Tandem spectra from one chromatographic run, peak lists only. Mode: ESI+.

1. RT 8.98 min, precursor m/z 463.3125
[461.378,41]
[461.273,65]
[461.242,64]
[405.295,42]
[405.233,49]
[403.264,63]
[389.385,52]
[361.243,45]
[356.293,50]
[353.189,66]
[352.175,50]
[351.179,100]
[327.204,49]
[319.217,39]
[307.140,42]
[293.186,37]
[293.142,37]
[279.174,38]
[265.174,39]
[256.764,38]
[247.132,37]
[239.061,41]
[223.098,41]
[221.113,37]
[162.099,42]
[153.090,39]
[135.113,45]
[111.012,39]

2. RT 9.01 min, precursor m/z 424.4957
[422.325,74]
[421.234,84]
[407.231,68]
[379.291,68]
[365.264,67]
[365.214,96]
[331.216,68]
[311.080,95]
[309.195,68]
[303.149,77]
[296.152,67]
[293.214,70]
[291.196,89]
[241.180,67]
[229.288,84]
[201.003,77]
[193.075,77]
[189.162,81]
[181.122,67]
[161.120,70]
[158.160,93]
[150.062,89]
[133.104,77]
[125.092,70]
[123.121,95]
[111.121,91]
[109.107,86]
[95.088,100]

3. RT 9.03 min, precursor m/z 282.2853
[238.158,74]
[225.145,74]
[214.147,33]
[210.132,74]
[208.008,54]
[203.199,43]
[201.108,59]
[170.105,59]
[153.049,39]
[143.084,69]
[131.004,100]
[125.039,11]
[105.070,74]

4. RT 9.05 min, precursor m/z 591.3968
[589.474,84]
[589.396,92]
[554.880,59]
[554.376,56]
[551.319,49]
[531.457,50]
[486.398,51]
[484.219,49]
[482.524,56]
[480.259,48]
[479.263,100]
[474.797,48]
[451.303,50]
[447.350,45]
[417.286,82]
[406.292,45]
[377.298,49]
[376.259,45]
[375.333,47]
[365.186,45]
[337.145,45]
[333.270,47]
[291.234,46]
[252.872,53]
[249.145,49]
[158.106,54]
[141.016,47]
[122.099,45]

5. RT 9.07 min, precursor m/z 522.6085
[520.825,84]
[503.373,62]
[483.147,56]
[465.530,100]
[461.319,58]
[421.312,59]
[347.260,88]
[305.824,59]
[305.254,58]
[281.147,55]
[277.256,63]
[277.100,63]
[270.318,75]
[269.301,59]
[268.292,93]
[251.128,56]
[232.919,64]
[209.069,59]
[190.130,73]
[182.094,55]
[181.158,58]
[175.154,59]
[152.997,60]
[139.150,71]
[135.118,55]
[124.044,60]
[119.040,75]
[107.103,60]

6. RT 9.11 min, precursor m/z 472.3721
[469.369,23]
[455.231,23]
[434.408,16]
[413.255,23]
[401.313,20]
[387.329,26]
[385.215,26]
[373.254,20]
[366.201,16]
[365.194,18]
[362.227,18]
[335.774,17]
[324.087,17]
[278.936,19]
[259.063,18]
[223.137,17]
[173.124,17]
[172.115,36]
[171.067,54]
[155.055,20]
[154.064,16]
[153.055,100]
[135.042,18]
[127.111,18]
[125.071,22]
[125.019,25]
[116.055,46]
[53.898,18]

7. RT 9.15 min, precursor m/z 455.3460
[452.492,21]
[414.268,19]
[413.817,19]
[413.268,38]
[332.209,18]
[301.142,75]
[291.149,19]
[287.166,20]
[267.296,17]
[210.111,19]
[206.163,20]
[189.014,20]
[184.892,18]
[177.167,17]
[171.061,17]
[171.003,23]
[154.058,34]
[153.054,100]
[151.156,17]
[147.134,18]
[135.051,19]
[125.131,23]
[125.060,55]
[123.049,23]
[119.087,17]
[110.096,18]
[97.064,16]
[96.090,20]

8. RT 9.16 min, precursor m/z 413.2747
[411.336,44]
[392.203,17]
[364.075,16]
[358.239,18]
[341.239,21]
[338.335,16]
[309.241,17]
[301.145,77]
[299.231,17]
[299.078,21]
[274.047,16]
[262.179,16]
[257.249,18]
[244.153,21]
[243.137,17]
[229.165,17]
[227.087,20]
[189.091,48]
[189.015,100]
[179.146,16]
[171.004,29]
[162.132,15]
[158.161,20]
[153.125,19]
[119.087,18]
[109.098,16]
[107.087,17]
[93.053,20]

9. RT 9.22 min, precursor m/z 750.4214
[747.519,8]
[746.490,5]
[712.376,20]
[711.386,39]
[710.387,57]
[709.379,100]
[707.075,5]
[632.412,5]
[414.269,12]
[413.267,53]
[412.902,5]
[391.348,5]
[379.222,5]
[374.150,8]
[363.284,7]
[363.181,8]
[361.319,6]
[361.272,5]
[361.189,7]
[283.126,5]
[277.196,5]
[276.127,5]
[244.172,6]
[226.953,7]
[195.097,5]
[193.111,6]
[184.079,5]
[158.970,5]

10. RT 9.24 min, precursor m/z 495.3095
[493.455,56]
[493.225,59]
[492.297,59]
[445.415,51]
[439.324,51]
[433.292,55]
[411.302,53]
[389.217,59]
[381.407,51]
[373.184,56]
[362.201,56]
[305.218,72]
[304.808,72]
[302.142,73]
[258.297,71]
[226.956,100]
[220.939,56]
[183.003,64]
[177.122,53]
[158.968,64]
[151.146,76]
[151.115,52]
[129.052,61]
[123.117,57]
[123.040,53]
[119.085,71]
[105.963,81]
[99.082,64]

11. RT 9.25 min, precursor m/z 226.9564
[212.133,100]
[197.917,37]
[197.881,21]
[197.853,44]
[197.816,44]
[197.209,47]
[194.103,79]
[184.992,65]
[165.096,81]
[154.097,67]
[146.100,40]
[143.995,77]
[143.962,70]
[137.057,33]
[126.967,84]
[119.085,68]
[116.975,86]

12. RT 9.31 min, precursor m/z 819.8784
[540.354,2]
[486.355,6]
[484.539,7]
[483.530,36]
[482.954,3]
[482.528,100]
[481.514,5]
[480.512,10]
[480.455,2]
[453.375,3]
[451.377,9]
[446.340,3]
[439.512,2]
[438.493,6]
[431.353,3]
[431.318,3]
[430.343,2]
[429.238,7]
[413.267,12]
[392.283,3]
[391.282,12]
[362.921,5]
[360.323,7]
[279.833,3]
[244.178,2]
[209.186,2]
[184.076,2]
[79.910,3]

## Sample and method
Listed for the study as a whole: Acropora, Porites
Acquired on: maXis
Study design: Coral holobionts on remote reef islands were sampled along transects across the interface with competing algae or other corals. Samples A to E run from coral, through the interaction zone, into the competitor. The study tests how self versus non-self interactions change the coral metabolome.
Material: coral or algae tissue disc
Transect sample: C
Extract: 70% methanol
Method: maXis qTOF positive mode
Setting: Vostok island
Data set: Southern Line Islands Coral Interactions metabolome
